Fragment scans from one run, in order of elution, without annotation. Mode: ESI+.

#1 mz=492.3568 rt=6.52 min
171.1111:6 / 177.1089:7 / 203.1776:8 / 243.1522:10 / 392.7480:8 / 393.2415:9 / 395.2227:14 / 454.3618:7 / 473.3207:7 / 473.3609:7 / 483.8505:58 / 484.3512:24 / 486.3266:35 / 486.8297:14 / 489.3638:7 / 490.3112:9 / 490.8173:8 / 492.3617:100

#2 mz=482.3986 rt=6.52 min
112.0867:15 / 133.0857:37 / 141.1176:10 / 177.1126:36 / 199.1221:22 / 221.1364:23 / 243.1531:12 / 265.1628:11 / 283.1736:65 / 384.2402:33 / 405.3082:11 / 421.3422:10 / 463.3584:12 / 464.3604:11 / 465.3773:100 / 466.3779:33 / 479.3652:12 / 482.4019:29

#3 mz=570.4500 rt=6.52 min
95.0847:8 / 111.0837:7 / 133.0828:8 / 149.0585:16 / 177.1080:12 / 221.1397:20 / 265.1662:10 / 309.1928:12 / 371.2270:29 / 371.8457:7 / 429.2527:10 / 539.3427:7 / 551.4156:7 / 553.4275:76 / 554.4351:19 / 555.3511:18 / 568.4407:24 / 570.4537:100

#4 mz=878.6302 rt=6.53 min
117.0892:3 / 123.0860:3 / 143.0859:3 / 161.1214:2 / 192.1490:3 / 223.1751:2 / 267.1909:3 / 295.1238:3 / 319.0791:3 / 348.1149:3 / 372.2829:2 / 679.3796:3 / 861.6085:11 / 862.6180:5 / 863.6274:3 / 875.1253:3 / 875.5593:3 / 878.6408:100

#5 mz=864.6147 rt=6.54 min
112.1213:5 / 117.0714:5 / 121.0979:5 / 133.0843:8 / 143.0806:5 / 156.0715:5 / 179.1350:5 / 189.1080:5 / 221.1320:5 / 303.1977:5 / 365.1465:6 / 573.9520:5 / 847.6042:8 / 849.5104:5 / 861.6141:13 / 862.5312:6 / 862.6164:7 / 864.6235:100

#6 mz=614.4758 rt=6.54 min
133.0845:21 / 221.1398:17 / 233.0636:8 / 265.1608:8 / 309.1894:10 / 315.2918:11 / 337.1036:22 / 338.1048:8 / 371.2220:8 / 415.2564:12 / 424.2838:11 / 525.3349:11 / 582.3511:10 / 595.4454:10 / 597.4581:52 / 598.4591:17 / 612.4620:20 / 614.4823:100

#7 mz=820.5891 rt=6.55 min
123.1124:3 / 133.0836:3 / 154.0908:3 / 177.1104:4 / 184.0753:3 / 189.1239:3 / 207.1242:4 / 257.2437:5 / 265.1710:4 / 283.1635:4 / 420.2880:3 / 556.2856:3 / 803.5713:12 / 804.5638:3 / 817.5151:4 / 817.5888:8 / 818.5894:4 / 820.5984:100

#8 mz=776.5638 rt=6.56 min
103.0760:2 / 133.0842:6 / 157.1028:2 / 161.1197:2 / 221.1364:2 / 257.2497:2 / 301.2671:2 / 309.1890:2 / 315.2903:2 / 345.2997:2 / 365.1415:2 / 397.2328:2 / 591.3466:2 / 707.4761:2 / 759.5486:10 / 760.5480:6 / 773.5630:6 / 776.5706:100

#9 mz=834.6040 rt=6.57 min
115.0772:2 / 133.0850:3 / 137.0899:2 / 154.1031:2 / 265.1603:3 / 271.2633:2 / 309.1878:2 / 365.1412:3 / 427.1491:2 / 428.1520:3 / 495.2520:2 / 563.2378:2 / 817.5910:12 / 818.5924:3 / 819.5946:2 / 832.5289:2 / 832.5842:3 / 834.6127:100

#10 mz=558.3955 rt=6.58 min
133.0860:12 / 155.0993:7 / 163.0746:11 / 177.1113:6 / 227.1256:4 / 245.1387:5 / 458.7796:9 / 507.3636:6 / 527.8820:5 / 541.3509:4 / 549.8895:18 / 550.3911:18 / 550.8952:7 / 552.3622:5 / 552.8670:4 / 555.3281:4 / 556.4297:4 / 558.4019:100

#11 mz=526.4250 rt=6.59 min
133.0851:36 / 177.1108:30 / 183.2069:8 / 221.1354:19 / 227.1270:9 / 265.1616:8 / 271.2645:10 / 309.1898:13 / 315.2881:14 / 327.2016:29 / 328.2042:8 / 337.2740:8 / 353.2135:7 / 507.3676:21 / 509.4026:94 / 510.4074:29 / 511.4141:10 / 526.4313:100

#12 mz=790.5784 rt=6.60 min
133.0857:5 / 173.0907:2 / 177.1122:4 / 213.1127:2 / 221.1356:3 / 229.1394:2 / 265.1658:2 / 271.2619:2 / 309.1884:3 / 315.2916:3 / 349.8679:2 / 449.2814:2 / 541.7935:2 / 591.3643:2 / 756.4895:2 / 773.5588:10 / 774.5611:4 / 790.5887:100

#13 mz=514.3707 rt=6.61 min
133.0863:20 / 177.1124:10 / 265.1586:6 / 295.2250:5 / 295.6927:6 / 406.2537:6 / 414.7604:11 / 415.2654:8 / 484.3494:5 / 495.3863:17 / 496.3920:6 / 505.8631:42 / 506.3618:27 / 506.8681:8 / 508.3413:22 / 508.8453:9 / 512.4135:54 / 514.3748:100

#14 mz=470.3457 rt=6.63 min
124.0805:9 / 133.0861:14 / 177.1126:8 / 223.1483:7 / 362.2213:12 / 370.7362:25 / 371.2388:16 / 373.2116:19 / 451.3630:70 / 452.3693:24 / 461.8350:74 / 462.3385:38 / 462.8354:16 / 463.3333:7 / 464.3147:45 / 464.8159:23 / 468.3891:100 / 470.3494:94

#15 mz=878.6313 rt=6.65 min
97.1010:1 / 133.0858:2 / 177.1105:1 / 249.1754:1 / 315.2891:2 / 417.1474:1 / 485.2959:1 / 525.2620:1 / 573.3519:1 / 679.3994:1 / 782.5302:1 / 802.4081:1 / 805.5900:1 / 861.6159:6 / 862.6121:2 / 863.6202:1 / 864.6254:1 / 878.6391:100

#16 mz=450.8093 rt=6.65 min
133.0853:23 / 199.1259:11 / 221.1378:24 / 340.2104:17 / 348.7243:21 / 351.1989:38 / 351.6998:11 / 362.2225:26 / 403.3247:14 / 431.3151:17 / 439.8214:38 / 440.3230:34 / 440.8266:21 / 442.3009:83 / 442.8026:56 / 448.3338:31 / 448.8378:18 / 450.8138:100

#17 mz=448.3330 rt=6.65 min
133.0840:11 / 177.1106:13 / 257.2458:14 / 283.1733:12 / 340.2068:22 / 340.7052:9 / 348.7230:32 / 351.1976:12 / 403.3133:9 / 431.3124:14 / 432.3224:9 / 439.8232:100 / 440.3244:52 / 440.8236:26 / 442.2991:50 / 442.8012:23 / 445.3367:13 / 448.3380:39

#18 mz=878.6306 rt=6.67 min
127.1174:1 / 134.0921:2 / 141.0735:1 / 223.1157:1 / 223.1484:1 / 271.2675:2 / 321.9051:2 / 346.2331:1 / 348.1631:1 / 795.5615:2 / 796.5429:2 / 818.5939:2 / 861.6036:7 / 862.6129:4 / 863.6218:2 / 875.4359:2 / 876.5964:2 / 878.6400:100

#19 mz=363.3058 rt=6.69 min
105.0311:34 / 106.0371:33 / 107.0415:22 / 117.0972:22 / 133.0861:31 / 144.0788:26 / 163.0786:81 / 164.0793:100 / 175.0370:19 / 177.1132:32 / 195.1222:26 / 196.1213:22 / 209.1178:20 / 296.2213:19 / 300.7380:19 / 325.1978:38 / 343.8364:21 / 363.3005:43

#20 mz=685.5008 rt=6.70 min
133.0862:29 / 177.1102:48 / 178.1147:12 / 183.2094:18 / 221.1374:20 / 265.1639:15 / 271.2614:17 / 272.2673:10 / 283.1723:10 / 309.1882:14 / 315.2872:24 / 316.2955:11 / 353.2164:19 / 415.2542:10 / 503.3029:43 / 504.3085:11 / 597.4437:10 / 685.5097:100

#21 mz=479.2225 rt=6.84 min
133.0874:16 / 155.1069:6 / 177.1110:20 / 183.2092:6 / 195.1229:6 / 227.2358:6 / 239.1490:9 / 271.2670:6 / 277.1489:5 / 283.1745:86 / 284.1717:5 / 315.2889:8 / 399.3059:10 / 400.3017:5 / 465.3775:100 / 466.3793:14 / 477.3539:5 / 479.2273:27

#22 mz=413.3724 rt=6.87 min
95.0827:10 / 105.0681:7 / 107.0891:7 / 111.1151:12 / 119.0847:11 / 147.1149:10 / 159.1132:12 / 161.1303:7 / 177.1589:8 / 201.1616:12 / 203.1820:8 / 241.1951:6 / 362.1716:7 / 395.3645:76 / 396.3686:35 / 411.2350:20 / 411.3578:7 / 413.3766:100

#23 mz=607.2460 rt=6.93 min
105.0335:26 / 111.0460:6 / 122.0800:6 / 129.0660:5 / 157.1002:9 / 163.0748:100 / 164.0786:10 / 210.1367:5 / 221.1170:22 / 241.1536:5 / 245.1372:6 / 350.2399:5 / 364.6921:6 / 365.1266:8 / 366.1432:12 / 393.3438:6 / 463.2151:6 / 605.3989:13

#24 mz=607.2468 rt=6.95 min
105.0326:61 / 106.0366:11 / 159.0763:7 / 163.0753:100 / 164.0783:21 / 211.0618:6 / 221.1158:12 / 223.1662:6 / 291.2024:6 / 335.1875:6 / 353.1705:7 / 365.1360:10 / 366.1487:7 / 397.3215:6 / 407.3066:6 / 419.3239:10 / 427.1790:9 / 589.4062:7

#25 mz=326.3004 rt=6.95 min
119.0805:30 / 133.0994:27 / 135.1191:30 / 149.1338:31 / 164.0774:30 / 181.0855:27 / 189.1678:30 / 217.1895:27 / 238.1621:29 / 269.1333:46 / 269.2771:27 / 271.2272:29 / 273.2597:56 / 279.2704:36 / 285.2811:70 / 307.2623:100 / 308.2663:65 / 319.1892:27

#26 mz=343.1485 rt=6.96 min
105.0334:59 / 106.0327:4 / 109.0958:4 / 123.0463:4 / 160.0154:5 / 163.0749:100 / 164.0770:14 / 176.1434:4 / 184.1455:4 / 203.1804:5 / 252.2542:4 / 261.1377:5 / 267.0241:5 / 305.1360:5 / 307.2609:5 / 309.2093:6 / 327.2743:4 / 341.2694:7

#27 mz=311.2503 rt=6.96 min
123.1169:4 / 128.0673:4 / 134.0759:4 / 139.1117:7 / 157.1214:4 / 163.1451:4 / 177.1591:5 / 181.1577:5 / 219.2071:6 / 229.2139:7 / 275.2710:9 / 285.1749:4 / 293.2497:10 / 294.2433:6 / 295.1648:4 / 300.1486:5 / 309.1685:7 / 311.2542:100

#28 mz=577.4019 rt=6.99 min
109.0979:7 / 155.1192:7 / 157.1015:8 / 261.1080:8 / 265.1108:7 / 265.1424:8 / 268.1647:9 / 285.1749:11 / 303.1802:8 / 337.1036:16 / 365.1328:7 / 397.3448:68 / 398.3507:19 / 399.3525:12 / 415.3585:13 / 495.3706:18 / 501.3011:8 / 575.4121:100

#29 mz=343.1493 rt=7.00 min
105.0339:53 / 105.0637:4 / 109.0979:6 / 110.9769:5 / 149.0950:5 / 163.0747:100 / 164.0784:13 / 183.1380:4 / 191.1444:4 / 199.0781:5 / 199.1735:5 / 201.1451:9 / 203.0360:5 / 256.8632:5 / 277.2169:4 / 295.2598:7 / 301.1521:7 / 327.2511:8

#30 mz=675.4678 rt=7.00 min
133.0868:6 / 163.0773:8 / 184.0724:13 / 243.0965:5 / 315.1176:5 / 325.2035:5 / 337.1038:43 / 338.1038:7 / 343.1565:9 / 353.2491:5 / 365.1352:100 / 366.1354:13 / 407.2906:5 / 457.3291:5 / 471.3397:5 / 673.4276:5 / 673.4429:7 / 675.4763:38

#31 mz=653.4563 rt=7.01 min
133.0858:9 / 177.1096:5 / 227.1327:4 / 259.2040:4 / 311.2562:5 / 337.1040:67 / 338.1085:13 / 339.2144:5 / 365.1369:20 / 366.1419:6 / 467.3184:5 / 571.4562:5 / 633.4567:6 / 637.4128:5 / 644.9536:5 / 645.4531:6 / 651.4340:7 / 653.4601:100

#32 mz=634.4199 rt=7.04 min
124.0808:15 / 133.0836:31 / 262.1104:16 / 263.1119:15 / 337.1052:40 / 385.2483:14 / 409.1306:14 / 507.1806:17 / 509.1980:27 / 619.4238:14 / 622.9448:19 / 630.2379:17 / 631.2428:70 / 631.3099:17 / 631.4497:83 / 631.9482:100 / 632.2450:31 / 632.4481:36

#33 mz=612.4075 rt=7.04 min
133.0855:19 / 147.1157:6 / 157.0989:6 / 163.0755:6 / 241.1918:8 / 325.1972:6 / 337.1029:6 / 395.3653:54 / 396.3723:21 / 397.3749:5 / 411.3562:7 / 430.3656:7 / 531.3846:19 / 600.9203:11 / 609.4373:100 / 609.9390:59 / 610.4389:23 / 612.4153:54

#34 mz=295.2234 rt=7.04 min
105.0697:4 / 119.0848:5 / 128.0628:4 / 132.9755:3 / 139.0757:3 / 175.1553:3 / 197.0243:4 / 203.0019:3 / 249.2068:4 / 253.1074:5 / 254.9421:5 / 256.2623:100 / 257.2680:19 / 271.1038:4 / 275.2027:3 / 275.2567:4 / 277.2167:3 / 295.2273:6

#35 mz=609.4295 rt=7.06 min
105.0332:14 / 133.0849:17 / 163.0757:53 / 164.0767:17 / 191.0564:10 / 221.1149:42 / 369.1280:12 / 395.3660:63 / 396.3669:19 / 397.3685:9 / 411.3670:16 / 429.3700:12 / 531.3834:10 / 578.9052:10 / 579.4096:14 / 600.9164:15 / 607.3777:13 / 609.4354:100

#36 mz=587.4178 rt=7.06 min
123.1147:4 / 124.0777:5 / 133.0848:23 / 155.0978:6 / 177.1135:15 / 311.2489:3 / 329.3004:4 / 333.3005:4 / 578.9104:27 / 579.4089:12 / 579.9186:4 / 581.3916:4 / 581.8812:4 / 584.4636:4 / 585.3359:4 / 585.3580:4 / 585.3724:4 / 587.4236:100

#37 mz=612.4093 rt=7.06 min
265.2598:15 / 274.1963:15 / 325.1995:27 / 337.1004:17 / 395.3642:100 / 396.3689:31 / 411.3602:24 / 429.3748:18 / 447.3823:15 / 531.3878:17 / 593.4191:16 / 600.9254:16 / 601.4385:17 / 604.4085:26 / 609.4350:97 / 609.9332:65 / 610.4373:31 / 612.4181:86

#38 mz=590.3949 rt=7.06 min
102.0667:7 / 133.0845:27 / 151.0971:7 / 177.1115:6 / 337.1064:18 / 411.3552:13 / 412.3675:7 / 507.2792:7 / 578.9068:22 / 579.4099:25 / 579.9087:6 / 580.4097:7 / 580.9175:7 / 581.8842:6 / 587.3535:6 / 587.4223:63 / 587.9237:100 / 588.4244:56

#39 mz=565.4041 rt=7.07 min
133.0855:11 / 155.0994:3 / 177.1106:3 / 331.1739:4 / 333.1855:3 / 349.7767:3 / 365.1314:3 / 377.2138:7 / 420.2231:3 / 458.7949:3 / 519.8313:4 / 556.8975:26 / 557.3998:12 / 557.8965:7 / 559.3765:9 / 559.8813:4 / 563.3508:4 / 565.4113:100

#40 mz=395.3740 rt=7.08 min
107.0867:22 / 131.0825:37 / 134.0921:38 / 145.0991:33 / 173.1311:43 / 189.0448:22 / 195.1219:100 / 241.1973:30 / 242.1922:22 / 251.1786:29 / 255.2075:47 / 256.2040:22 / 275.2706:22 / 312.2443:23 / 330.3206:23 / 344.6922:22 / 351.1820:22 / 377.3249:31

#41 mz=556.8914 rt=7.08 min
133.0895:22 / 228.1327:13 / 239.1682:16 / 241.2494:15 / 261.1448:14 / 285.2765:22 / 315.1882:16 / 339.7126:15 / 450.2761:28 / 458.7842:15 / 538.3972:14 / 545.8476:14 / 548.3763:14 / 548.8864:15 / 554.3626:22 / 554.8722:15 / 555.3514:20 / 556.8967:100

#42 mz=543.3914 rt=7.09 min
102.0660:2 / 133.0854:10 / 177.1124:2 / 333.1902:2 / 399.2673:2 / 485.3491:2 / 512.8677:2 / 513.8684:2 / 525.3910:2 / 527.3718:2 / 534.8853:20 / 535.3856:13 / 535.8863:9 / 537.3610:4 / 537.8600:7 / 540.4405:3 / 541.4592:2 / 543.3983:100

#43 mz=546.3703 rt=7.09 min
102.0666:6 / 111.0691:6 / 133.0861:15 / 177.1110:17 / 289.1585:6 / 333.1879:6 / 337.1057:10 / 436.7717:6 / 534.8829:58 / 535.3871:32 / 535.8844:17 / 537.3610:22 / 537.8646:23 / 538.3671:8 / 543.3960:78 / 543.8979:88 / 544.3992:39 / 546.3752:100

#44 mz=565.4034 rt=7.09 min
133.0861:20 / 221.1410:7 / 252.1626:7 / 261.1041:9 / 366.1343:8 / 415.3547:7 / 431.8772:7 / 451.7932:7 / 510.0027:7 / 528.3743:10 / 531.3489:8 / 534.8856:13 / 535.8885:11 / 556.8974:37 / 557.3979:14 / 559.3782:14 / 563.3103:8 / 565.4087:100

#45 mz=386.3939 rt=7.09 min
109.0252:5 / 213.1621:6 / 240.2407:6 / 265.0720:6 / 293.2177:7 / 300.0625:7 / 310.1855:7 / 313.2428:6 / 332.6843:9 / 347.7144:6 / 350.3720:10 / 352.4050:6 / 355.3708:6 / 364.1798:11 / 368.3864:89 / 369.3905:33 / 370.3891:9 / 386.3976:100

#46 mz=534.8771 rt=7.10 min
102.0653:10 / 133.0852:20 / 199.1240:14 / 221.1382:14 / 235.1300:16 / 295.6844:15 / 370.7310:10 / 377.2151:14 / 428.2546:12 / 436.7856:12 / 437.2732:14 / 519.3236:10 / 523.3516:12 / 526.8752:18 / 531.3609:20 / 531.8430:12 / 532.3611:14 / 534.8800:100

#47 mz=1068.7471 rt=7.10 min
99.0470:9 / 125.0957:11 / 165.0618:8 / 255.1345:9 / 263.1270:9 / 278.1809:9 / 325.2776:12 / 403.7154:9 / 427.1975:16 / 565.3728:9 / 658.7995:9 / 867.1099:9 / 882.9829:9 / 907.7601:9 / 939.7850:9 / 999.9539:9 / 1065.6526:9 / 1068.7618:100

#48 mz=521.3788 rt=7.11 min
102.0676:3 / 133.0846:13 / 177.1114:4 / 285.2779:6 / 333.1826:3 / 406.2537:3 / 414.7602:6 / 415.2586:3 / 490.8591:3 / 512.8695:61 / 513.3716:31 / 513.8734:14 / 514.3761:3 / 515.3473:17 / 515.8486:14 / 516.3508:4 / 519.3331:3 / 521.3844:100

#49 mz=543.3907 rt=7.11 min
133.0838:13 / 135.1161:10 / 227.1264:16 / 295.6910:17 / 337.1031:11 / 511.3396:9 / 512.8714:12 / 513.3749:12 / 515.3471:10 / 525.3284:8 / 525.3770:14 / 534.8850:46 / 535.3870:27 / 535.8879:9 / 537.3599:17 / 540.4451:14 / 541.3571:12 / 543.3955:100

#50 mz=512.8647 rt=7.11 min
89.0610:10 / 177.1143:12 / 210.1107:10 / 221.1347:14 / 231.2088:10 / 232.1257:11 / 233.0748:10 / 287.1740:12 / 299.2159:12 / 314.2745:11 / 327.7599:13 / 406.2505:11 / 414.7597:21 / 415.7639:16 / 491.3354:13 / 504.3532:24 / 504.8553:21 / 512.8713:100

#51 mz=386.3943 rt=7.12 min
107.0690:18 / 142.1286:7 / 153.0954:6 / 157.1014:7 / 179.1909:7 / 187.0191:6 / 192.1352:6 / 259.0695:6 / 263.1914:7 / 300.2381:7 / 350.3765:14 / 351.3644:7 / 368.2888:6 / 368.3922:65 / 369.2968:6 / 369.3884:22 / 381.0726:6 / 386.3980:100

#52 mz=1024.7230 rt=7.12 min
111.1151:6 / 115.0751:6 / 130.0775:7 / 193.0871:6 / 237.1444:6 / 264.2310:7 / 283.2607:6 / 365.1460:6 / 424.2919:6 / 441.2693:9 / 520.2481:6 / 812.9967:6 / 828.4088:6 / 867.0394:6 / 1007.6194:7 / 1007.7107:12 / 1022.6288:6 / 1024.7346:100

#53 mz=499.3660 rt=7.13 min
124.0805:5 / 133.0851:12 / 177.1114:5 / 232.1270:4 / 243.1497:4 / 285.2773:6 / 295.6950:4 / 392.7483:5 / 395.2253:6 / 482.8395:5 / 490.8587:75 / 491.3578:47 / 491.8572:18 / 492.3613:4 / 493.3345:30 / 493.8346:16 / 494.3368:5 / 499.3706:100

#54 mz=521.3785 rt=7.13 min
111.0816:8 / 121.1044:12 / 125.0969:8 / 134.0897:10 / 177.1092:8 / 237.2179:8 / 254.1332:9 / 490.8630:22 / 491.3641:11 / 501.3632:9 / 503.3607:9 / 512.8704:21 / 513.3719:40 / 513.8702:15 / 514.8868:8 / 515.3447:13 / 515.8437:12 / 521.3819:100

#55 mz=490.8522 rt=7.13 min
133.0846:27 / 151.1068:10 / 155.0968:13 / 197.2263:10 / 199.1215:13 / 221.1333:20 / 285.2802:13 / 296.1834:11 / 328.2619:10 / 329.3030:14 / 384.2357:21 / 392.7480:12 / 395.2268:14 / 482.3452:25 / 482.8449:13 / 489.2820:16 / 489.3232:15 / 490.8562:100

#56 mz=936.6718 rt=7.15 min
115.0537:2 / 133.0866:2 / 134.0879:1 / 149.1047:2 / 151.1053:1 / 185.1613:1 / 210.1223:1 / 265.1645:2 / 285.2766:2 / 329.2998:3 / 395.3605:2 / 415.2939:1 / 487.2324:1 / 919.6549:11 / 920.6636:4 / 933.5811:1 / 934.5909:2 / 936.6835:100

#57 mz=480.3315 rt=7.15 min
133.0857:14 / 177.1117:21 / 199.1223:10 / 232.1284:12 / 243.1484:10 / 285.2760:10 / 370.7355:10 / 373.2128:23 / 468.8455:100 / 469.3462:66 / 469.8476:28 / 470.3548:11 / 471.3227:74 / 471.8233:60 / 472.3212:16 / 477.3585:55 / 477.8606:39 / 478.3618:13

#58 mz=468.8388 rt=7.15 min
133.0869:17 / 146.0975:13 / 155.0994:19 / 177.1105:29 / 221.1400:42 / 243.1522:18 / 254.1396:15 / 285.2769:17 / 329.3041:12 / 340.2024:13 / 362.2209:41 / 363.2264:19 / 371.7805:17 / 373.2119:34 / 449.3437:15 / 460.3309:30 / 466.3609:15 / 468.8439:100

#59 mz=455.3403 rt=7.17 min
133.0854:11 / 210.1149:9 / 221.1394:8 / 285.2758:6 / 325.2860:8 / 340.2106:9 / 340.7139:7 / 348.7197:20 / 351.1983:20 / 438.3202:12 / 446.8325:100 / 447.3331:70 / 447.8322:18 / 448.3402:7 / 449.3097:90 / 449.8132:29 / 453.3189:8 / 455.3450:90

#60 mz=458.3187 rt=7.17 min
177.1118:9 / 221.1340:12 / 254.1411:9 / 276.1534:9 / 340.2119:12 / 340.7093:12 / 351.2015:24 / 351.7053:13 / 438.8181:9 / 446.8315:40 / 447.3308:40 / 447.8354:20 / 449.3099:100 / 449.8111:40 / 450.3110:21 / 455.3467:17 / 455.8451:16 / 458.3237:41

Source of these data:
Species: Homo sapiens
Instrument: maXis
This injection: material: skin swab
Data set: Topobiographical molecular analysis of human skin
